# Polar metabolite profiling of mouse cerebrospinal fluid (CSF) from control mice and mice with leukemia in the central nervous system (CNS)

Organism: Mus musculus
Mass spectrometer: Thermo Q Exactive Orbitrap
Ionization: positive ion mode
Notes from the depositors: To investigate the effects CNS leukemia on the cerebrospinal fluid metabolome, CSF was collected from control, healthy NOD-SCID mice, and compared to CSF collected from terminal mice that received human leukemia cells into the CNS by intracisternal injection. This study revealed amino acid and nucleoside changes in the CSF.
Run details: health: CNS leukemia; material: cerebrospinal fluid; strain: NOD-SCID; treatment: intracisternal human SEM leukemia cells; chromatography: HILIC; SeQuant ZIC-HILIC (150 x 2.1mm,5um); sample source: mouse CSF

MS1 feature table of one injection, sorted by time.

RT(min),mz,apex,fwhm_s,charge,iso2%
7.27,204.159,3.1e5,16,-,-
7.27,135.055,3.0e5,103,-,-
7.27,268.081,2.9e5,13,-,-
7.30,103.039,1.9e6,21,-,-
7.30,233.065,1.9e6,10,-,-
7.30,306.081,1.6e6,11,-,-
7.30,120.061,9.7e5,22,-,-
7.30,181.061,9.2e5,11,-,-
7.30,185.056,9.1e5,19,-,-
7.30,361.076,8.7e5,10,-,-
7.30,371.053,7.0e5,10,-,-
7.30,195.061,3.8e5,8,-,-
7.30,373.075,3.0e5,11,-,-
7.33,394.134,6.3e5,17,-,-
7.33,120.069,5.7e5,22,-,-
7.33,204.067,4.5e5,8,-,-
7.33,428.139,4.4e5,8,-,-
7.33,157.097,4.3e5,46,-,-
7.33,140.070,3.7e5,64,-,-
7.33,291.070,3.4e5,11,-,-
7.33,335.144,2.7e5,45,-,-
7.35,137.034,1.2e6,10,-,-
7.35,175.071,1.0e6,17,-,-
7.35,345.081,9.5e5,46,-,-
7.35,70.065,8.3e5,32,-,-
7.35,172.108,6.9e5,16,-,-
7.35,289.091,6.6e5,21,-,-
7.35,241.117,6.5e5,11,-,-
7.35,154.097,6.5e5,76,-,-
7.35,320.133,6.3e5,11,-,-
7.35,140.034,5.8e5,10,-,-
7.35,242.124,5.6e5,22,-,-
7.35,348.128,5.5e5,25,-,-
7.35,345.128,4.9e5,40,-,-
7.35,207.098,4.3e5,24,-,-
7.35,290.134,3.9e5,68,-,-
7.35,277.092,3.8e5,10,-,-
7.35,193.061,3.6e5,51,-,-
7.35,520.129,3.1e5,11,-,-
7.38,122.088,1.1e6,13,-,-
7.38,168.085,9.5e5,38,-,-
7.38,326.107,8.5e5,16,-,-
7.38,121.087,6.4e5,14,-,-
7.38,163.111,5.3e5,13,-,-
7.38,161.055,4.4e5,10,-,-
7.38,217.118,3.4e5,13,-,-
7.41,160.097,1.9e6,19,-,-
7.41,194.102,6.7e5,13,-,-
7.41,333.168,3.4e5,6,-,-
7.43,122.077,1.1e6,11,-,-
7.43,242.157,6.8e5,27,-,-
7.43,117.138,2.7e5,17,-,-
7.46,384.152,1.4e6,14,-,-
7.46,293.086,3.4e5,22,-,-
7.49,402.057,1.9e6,25,1,-
7.49,322.076,1.7e6,35,-,-
7.49,378.138,9.3e5,17,-,-
7.49,203.074,6.2e5,27,-,-
7.49,215.175,3.9e5,10,-,-
7.49,392.135,3.8e5,10,-,-
7.51,365.118,1.2e6,29,-,-
7.51,203.066,8.8e5,17,-,-
7.51,367.049,6.1e5,10,-,-
7.51,145.170,5.0e5,46,-,-
7.51,390.119,4.7e5,21,-,-
7.51,196.071,4.1e5,16,-,-
7.51,133.069,4.0e5,51,-,-
7.51,174.059,3.8e5,13,-,-
7.51,241.034,3.7e5,16,-,-
7.51,257.089,3.6e5,8,-,-
7.51,259.165,3.4e5,10,-,-
7.51,177.066,2.8e5,16,-,-
7.54,300.071,1.8e6,21,-,-
7.54,113.034,8.9e5,17,-,-
7.54,327.070,7.6e5,17,-,-
7.54,289.072,4.5e5,10,-,-
7.54,84.064,3.6e5,41,-,-
7.54,123.079,3.1e5,19,-,-
7.54,294.053,2.9e5,16,-,-
7.57,212.102,2.4e6,17,-,-
7.57,179.081,2.4e6,17,-,-
7.57,166.050,1.7e6,16,-,-
7.57,382.133,1.7e6,29,-,-
7.57,286.139,1.6e6,8,-,-
7.57,136.076,1.5e6,13,-,-
7.57,336.164,1.2e6,17,-,-
7.57,377.087,8.2e5,16,-,-
7.57,197.044,8.1e5,22,-,-
7.57,454.176,8.0e5,14,-,-
7.57,357.081,7.4e5,19,-,-
7.57,123.044,5.2e5,13,-,-
7.57,228.195,4.8e5,75,-,-
7.57,116.107,4.7e5,81,-,-
7.57,214.118,4.5e5,32,-,-
7.57,120.044,4.4e5,22,-,-
7.57,412.144,3.9e5,24,-,-
7.57,119.049,3.6e5,8,-,-
7.57,209.044,3.6e5,27,-,-
7.57,89.079,3.4e5,14,-,-
7.57,113.023,3.3e5,25,-,-
7.57,230.077,2.7e5,19,-,-
7.59,165.054,1.3e6,14,-,-
7.59,285.057,1.1e6,22,-,-
7.59,231.170,1.0e6,17,-,-
7.59,127.076,7.2e5,14,-,-
7.59,219.133,5.8e5,17,-,-
7.59,375.091,4.5e5,57,-,-
7.59,184.069,4.0e5,10,-,-
7.59,157.133,3.7e5,43,-,-
7.59,183.029,3.6e5,11,-,-
7.59,208.081,3.3e5,11,-,-
7.59,390.138,3.3e5,22,-,-
7.59,203.055,3.2e5,30,-,-
7.59,112.087,2.8e5,14,-,-
7.59,368.154,2.6e5,13,-,-
7.59,265.102,2.4e5,13,-,-
7.62,247.165,1.7e6,19,-,-
7.62,130.067,1.2e6,13,-,-
7.62,106.090,5.9e5,11,-,-
7.62,129.102,2.8e5,32,-,-
7.62,186.196,2.8e5,14,-,-
7.62,347.060,2.1e5,8,-,-
7.65,227.055,8.2e5,35,-,-
7.65,156.074,6.3e5,13,-,-
7.65,434.128,3.1e5,29,-,-
7.65,100.076,2.8e5,10,-,-
7.67,238.072,3.6e5,19,-,-
7.67,114.111,3.0e5,46,-,-
7.67,252.097,2.4e5,10,-,-
7.70,273.107,2.4e6,38,-,-
7.70,177.087,7.9e5,37,-,-
7.70,106.090,5.7e5,14,-,-
7.70,190.084,4.9e5,16,-,-
7.70,263.095,4.4e5,27,-,-
7.70,107.083,3.8e5,17,-,-
7.70,399.070,2.8e5,11,-,-
7.70,106.115,2.8e5,13,-,-
7.70,270.096,2.6e5,11,-,-
7.73,126.102,4.5e5,24,-,-
7.73,173.044,4.5e5,24,-,-
7.73,155.034,4.1e5,30,-,-
7.73,144.085,2.9e5,17,-,-
7.73,112.095,2.7e5,21,-,-
7.73,210.087,2.4e5,13,-,-
7.75,102.128,1.8e6,89,-,-
7.75,130.159,1.0e6,100,-,-
7.75,293.105,6.0e5,45,-,-
7.75,154.069,4.2e5,13,-,-
7.78,422.194,2.4e6,35,1,-
7.78,162.105,1.6e6,19,-,-
7.78,172.133,7.4e5,135,-,-
7.78,168.076,5.7e5,68,-,-
7.78,162.167,5.5e5,17,-,-
7.78,162.101,4.2e5,11,-,-
7.78,426.102,3.4e5,21,-,-
7.80,162.107,1.6e6,17,-,-
7.80,200.103,8.8e5,25,-,-
7.80,162.121,6.4e5,21,-,-
7.80,208.060,5.2e5,57,-,-
7.80,244.092,4.1e5,46,-,-
7.80,428.274,3.5e5,56,-,-
7.80,98.096,2.9e5,37,-,-
7.80,278.123,2.8e5,22,-,-
7.80,322.102,2.3e5,13,-,-
7.80,177.066,2.3e5,11,-,-
7.83,163.109,8.4e5,17,-,-
7.83,285.071,8.3e5,29,-,-
7.83,318.117,8.1e5,46,-,-
7.83,208.092,4.1e5,14,-,-
7.83,224.112,3.7e5,16,-,-
7.83,182.165,3.1e5,33,-,-
7.83,375.103,2.8e5,16,-,-
7.86,143.034,2.1e6,17,-,-
7.86,162.119,2.0e6,17,-,-
7.86,162.118,1.5e6,19,-,-
7.86,403.084,3.6e5,11,-,-
7.86,231.061,2.4e5,8,-,-
7.88,246.108,1.7e6,17,-,-
7.88,232.129,9.3e5,25,-,-
7.88,89.034,9.2e5,14,-,-
7.88,283.128,5.4e5,32,-,-
7.88,217.154,4.4e5,17,-,-
7.91,306.117,1.2e6,76,-,-
7.91,162.103,6.1e5,22,-,-
7.91,246.144,4.6e5,17,-,-
7.91,201.050,4.4e5,46,-,-
7.91,74.098,4.1e5,30,-,-
7.91,178.049,3.2e5,27,-,-
7.91,190.118,3.1e5,13,-,-
7.91,303.090,2.9e5,24,-,-
7.94,144.102,1.4e6,19,-,-
7.94,109.076,5.8e5,29,-,-
7.94,230.085,5.5e5,33,-,-
7.94,345.092,5.1e5,48,-,-
7.94,282.060,5.0e5,78,-,-
7.94,341.154,3.9e5,22,-,-
7.94,329.133,3.4e5,35,-,-
7.94,233.065,3.2e5,14,-,-
7.94,298.091,3.1e5,24,-,-
7.94,235.128,3.1e5,37,-,-
